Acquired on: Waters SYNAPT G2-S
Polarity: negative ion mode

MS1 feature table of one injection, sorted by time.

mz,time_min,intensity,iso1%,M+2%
405.209,5.98,3.9e2,-,-
289.108,5.98,3.9e2,-,-
547.009,5.98,2.9e2,-,-
398.185,5.98,2.6e2,-,-
198.112,5.99,4.5e3,-,-
404.169,5.99,2.5e3,24,-
415.191,5.99,1.8e3,-,-
407.167,5.99,1.7e3,-,-
413.177,5.99,1.5e3,25,-
285.168,5.99,1.3e3,-,-
401.177,5.99,1.2e3,-,-
371.131,5.99,1.2e3,-,-
197.153,5.99,1.1e3,-,-
364.994,5.99,9.8e2,-,-
288.124,5.99,8.4e2,-,-
425.176,5.99,8.2e2,-,-
427.192,5.99,8.0e2,44,-
455.184,5.99,7.4e2,-,-
267.158,5.99,7.1e2,-,-
797.139,5.99,6.4e2,63,-
227.126,5.99,6.0e2,-,-
297.134,5.99,5.3e2,-,-
346.127,5.99,4.8e2,-,-
332.150,5.99,4.6e2,-,-
292.120,5.99,4.2e2,-,-
187.097,5.99,2.9e2,-,-
306.992,5.99,2.8e2,-,-
463.119,6.01,4.4e3,-,-
348.999,6.01,3.5e3,-,-
513.064,6.01,2.8e3,24,-
200.128,6.01,2.5e3,11,-
282.133,6.01,2.1e3,-,-
268.153,6.01,1.9e3,-,-
199.006,6.01,1.8e3,-,-
269.137,6.01,1.7e3,-,-
230.138,6.01,1.3e3,-,-
199.096,6.01,1.2e3,-,-
284.149,6.01,1.1e3,-,-
367.173,6.01,1.0e3,-,-
409.182,6.01,8.9e2,-,-
461.103,6.01,8.2e2,-,-
378.155,6.01,7.9e2,-,-
285.077,6.01,6.8e2,-,-
346.131,6.01,5.4e2,-,-
495.217,6.01,4.9e2,-,-
379.172,6.01,4.8e2,-,-
535.047,6.01,4.8e2,-,-
343.209,6.01,4.4e2,-,-
405.067,6.01,4.2e2,-,-
181.050,6.01,4.0e2,-,-
257.138,6.01,3.5e2,-,-
281.137,6.03,3.7e3,-,-
411.197,6.03,2.1e3,31,-
269.043,6.03,1.9e3,-,-
273.169,6.03,1.8e3,-,-
375.198,6.03,1.2e3,-,-
354.985,6.03,9.1e2,-,-
313.163,6.03,6.9e2,-,-
332.114,6.03,5.1e2,-,-
421.148,6.03,3.6e2,-,-
364.175,6.03,3.0e2,-,-
116.035,6.04,1.7e3,-,-
457.200,6.04,1.3e3,-,-
434.885,6.07,1.6e3,-,-
434.939,6.07,1.5e3,-,-
256.152,6.07,1.2e3,-,-
434.998,6.09,2.3e3,-,-
434.795,6.09,1.3e3,-,-
435.037,6.09,1.0e3,-,-
438.768,6.09,1.0e3,-,-
435.114,6.09,9.5e2,-,-
435.057,6.09,9.2e2,-,-
434.781,6.09,6.7e2,-,-
909.216,6.11,1.7e3,-,-
438.672,6.11,1.7e3,-,-
438.063,6.11,1.5e3,-,-
438.739,6.11,1.3e3,-,-
689.914,6.11,1.3e3,-,-
689.839,6.11,1.1e3,84,-
437.738,6.11,1.1e3,-,-
437.903,6.11,9.2e2,-,-
909.352,6.11,8.1e2,71,-
438.111,6.11,6.9e2,-,-
437.609,6.11,6.6e2,-,-
688.606,6.11,6.5e2,143,-
909.611,6.11,6.4e2,-,-
909.257,6.11,6.2e2,-,-
688.875,6.11,6.0e2,-,-
688.678,6.11,5.8e2,-,-
196.097,6.11,5.4e2,-,-
438.906,6.12,2.2e3,-,-
437.846,6.12,1.9e3,-,-
438.071,6.12,1.6e3,-,-
439.041,6.12,1.5e3,-,-
439.113,6.12,1.4e3,-,-
437.943,6.12,1.4e3,-,-
437.784,6.12,1.2e3,-,-
690.288,6.12,1.1e3,-,-
688.913,6.12,1.1e3,-,-
438.695,6.12,1.1e3,112,-
